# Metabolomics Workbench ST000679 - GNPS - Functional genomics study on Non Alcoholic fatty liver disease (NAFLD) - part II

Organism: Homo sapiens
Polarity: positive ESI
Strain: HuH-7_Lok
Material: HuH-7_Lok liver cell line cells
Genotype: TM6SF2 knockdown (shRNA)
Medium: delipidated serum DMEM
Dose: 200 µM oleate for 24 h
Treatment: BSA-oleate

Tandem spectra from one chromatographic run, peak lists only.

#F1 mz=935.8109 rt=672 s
524.4760, 92
551.5035, 350
552.5070, 461
577.5175, 97
578.5231, 149
579.5352, 143
580.5387, 208
605.5505, 187
606.5537, 333
607.5650, 105
608.5701, 185
633.5819, 313
634.5859, 592
635.5978, 193
636.6013, 371
661.6137, 549
662.6166, 1000
690.6478, 156

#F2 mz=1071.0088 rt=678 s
88.1134, 11
102.1282, 122
788.7830, 6
1067.5356, 6
1071.0007, 1000

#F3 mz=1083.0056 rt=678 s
88.1136, 105
603.5384, 5
687.6146, 12
981.9131, 6
1079.5640, 7
1082.9979, 1000

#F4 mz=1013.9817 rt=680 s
601.5209, 303
602.5236, 398
603.5364, 268
604.5396, 358
629.5518, 315
630.5551, 468
662.6176, 95
686.6179, 110
687.6302, 367
688.6332, 648
713.6454, 569
714.6484, 1000
715.6624, 270
716.6641, 613
740.6633, 95
742.6804, 114
978.8965, 105
996.9066, 577

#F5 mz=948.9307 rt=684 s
535.4708, 152
537.4869, 66
549.4874, 390
551.5005, 53
563.5032, 678
565.5185, 73
577.5189, 384
591.5352, 120
647.5971, 120
649.6126, 1000
661.6124, 291
663.6286, 291
675.6281, 826
677.6444, 445
689.6434, 472
703.6588, 248
717.6704, 60
931.8689, 46

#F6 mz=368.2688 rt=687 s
88.1130, 1000
89.1155, 527
90.1188, 46
102.1273, 21
159.1150, 27
323.3135, 39
351.2358, 27
368.2683, 502

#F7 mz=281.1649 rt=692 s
121.0298, 44
122.0334, 48
123.0312, 25
149.0229, 578
150.0263, 824
151.0278, 1000
205.0871, 47
206.0908, 76
207.0924, 156

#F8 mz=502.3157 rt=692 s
85.0986, 29
88.1133, 457
102.1280, 24
121.0648, 34
133.0857, 45
247.2049, 92
291.2436, 133
359.2079, 199
485.3423, 687
500.7831, 17
502.3203, 1000

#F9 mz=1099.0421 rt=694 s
88.1128, 6
102.0919, 7
102.1286, 120
715.6635, 10
1084.9128, 6
1084.9501, 6
1097.2909, 6
1099.0260, 1000

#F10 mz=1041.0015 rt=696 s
451.4154, 43
601.5196, 89
603.5333, 62
629.5504, 853
631.5659, 62
655.5657, 61
657.5825, 99
687.6287, 90
689.6448, 277
713.6453, 105
715.6603, 1000
717.6711, 40
741.6756, 819
743.6902, 167
767.6926, 129
769.7028, 45
1005.9225, 82
1023.9337, 433

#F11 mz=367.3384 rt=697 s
88.1131, 1000
89.1161, 338
322.3061, 25
367.3372, 219

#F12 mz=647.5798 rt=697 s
85.0992, 6
121.0979, 9
159.1171, 6
161.1322, 9
173.1315, 6
175.1483, 7
191.1818, 6
215.1720, 6
253.1962, 7
255.2108, 9
295.2406, 7
365.3179, 19
497.4315, 10
535.4457, 6
537.4758, 8
549.4921, 9
565.4912, 7
647.5760, 1000

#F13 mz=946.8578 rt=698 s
365.3192, 66
367.3336, 12
369.3519, 56
577.5195, 25
603.5360, 46
604.5372, 89
605.5408, 89
619.5544, 14
621.5602, 11
622.6212, 12
623.5766, 177
647.6127, 345
649.5923, 56
673.5931, 165
673.6420, 131
675.6140, 13
929.8856, 40
946.8688, 1000

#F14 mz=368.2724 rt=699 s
83.0839, 22
88.1128, 1000
89.1163, 465
90.1205, 77
102.1287, 52
149.1349, 25
161.1351, 30
175.1391, 36
199.9596, 50
213.1606, 30
280.1736, 23

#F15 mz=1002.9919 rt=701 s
575.5035, 32
577.5176, 48
589.5184, 219
591.5342, 72
603.5336, 616
605.5472, 25
617.5502, 89
675.6282, 42
677.6436, 36
689.6414, 99
701.6424, 35
703.6584, 1000
715.6589, 74
717.6755, 236
729.6763, 67
731.6909, 68
985.9159, 72
999.7286, 26

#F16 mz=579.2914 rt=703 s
301.1401, 1000
579.2910, 171

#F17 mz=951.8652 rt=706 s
369.3490, 12
370.3529, 7
566.5178, 7
649.5900, 25
650.5927, 151
651.5983, 320
652.6022, 299
664.6314, 9
677.6350, 8
678.6419, 25
951.8789, 1000

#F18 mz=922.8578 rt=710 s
367.3333, 41
369.3492, 33
621.5607, 69
623.5758, 1000
649.5892, 575
651.6042, 30
922.8593, 872

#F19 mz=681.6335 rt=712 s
107.0880, 16
149.1323, 14
175.1443, 16
191.1791, 13
217.1914, 32
271.2390, 16
393.3484, 16
440.1990, 13
440.2286, 13
495.2649, 26
496.2849, 28
552.3317, 102
607.4051, 23
608.3838, 71
608.4099, 60
613.5885, 16
664.4553, 513
681.6313, 1000

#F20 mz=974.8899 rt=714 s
367.3311, 13
369.3506, 27
621.5628, 12
623.5742, 109
647.5753, 45
649.5863, 259
651.5967, 31
651.6295, 13
673.6022, 15
675.6061, 454
687.6216, 16
701.6250, 93
957.8765, 17
974.8912, 1000

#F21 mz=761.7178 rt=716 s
184.0718, 435
185.0772, 60
367.3350, 63
369.3514, 121
473.4371, 45
761.7123, 1000

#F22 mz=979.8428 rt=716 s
551.5054, 44
552.5084, 92
565.5179, 443
566.5233, 574
579.5343, 152
580.5397, 181
593.5506, 66
594.5578, 98
664.6224, 48
677.6428, 175
678.6472, 400
691.6597, 337
692.6639, 723
697.5894, 99
705.6777, 362
706.6791, 1000
720.6977, 119
979.8387, 342

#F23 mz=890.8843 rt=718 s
265.2491, 26
577.5120, 30
577.5357, 27
589.5175, 47
590.5078, 23
590.5293, 33
591.5344, 1000
591.6034, 328
603.5327, 424
605.5517, 79
617.5466, 59
617.6213, 695
873.7883, 27

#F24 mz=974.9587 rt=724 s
369.3542, 33
603.5345, 101
621.6201, 32
631.5615, 31
647.6310, 69
649.5951, 65
673.5907, 163
675.6649, 1000
701.6794, 156
957.9196, 84

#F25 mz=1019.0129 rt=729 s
577.5197, 296
605.5505, 975
633.5820, 142
663.6296, 24
689.6455, 125
691.6608, 244
717.6765, 947
718.6822, 26
719.6913, 1000
745.7083, 420
747.7230, 23
1001.9500, 38
1015.7186, 34

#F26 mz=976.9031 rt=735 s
367.3380, 15
369.3526, 14
621.5620, 90
623.5779, 73
649.5908, 566
651.6073, 86
675.6072, 78
677.6238, 229
703.6400, 24
976.9074, 1000

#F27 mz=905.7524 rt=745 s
577.5196, 79
578.5220, 146
603.5349, 212
604.5366, 545
605.5469, 687
606.5516, 1000
623.5027, 41
631.5664, 61
632.5689, 131
888.8083, 67
902.8994, 37

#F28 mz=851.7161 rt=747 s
549.4890, 43
550.4737, 25
550.4946, 41
551.5020, 274
552.5048, 558
577.5175, 398
578.5191, 1000
579.5263, 25
580.5339, 72
606.5599, 42
800.6341, 23
816.6520, 47
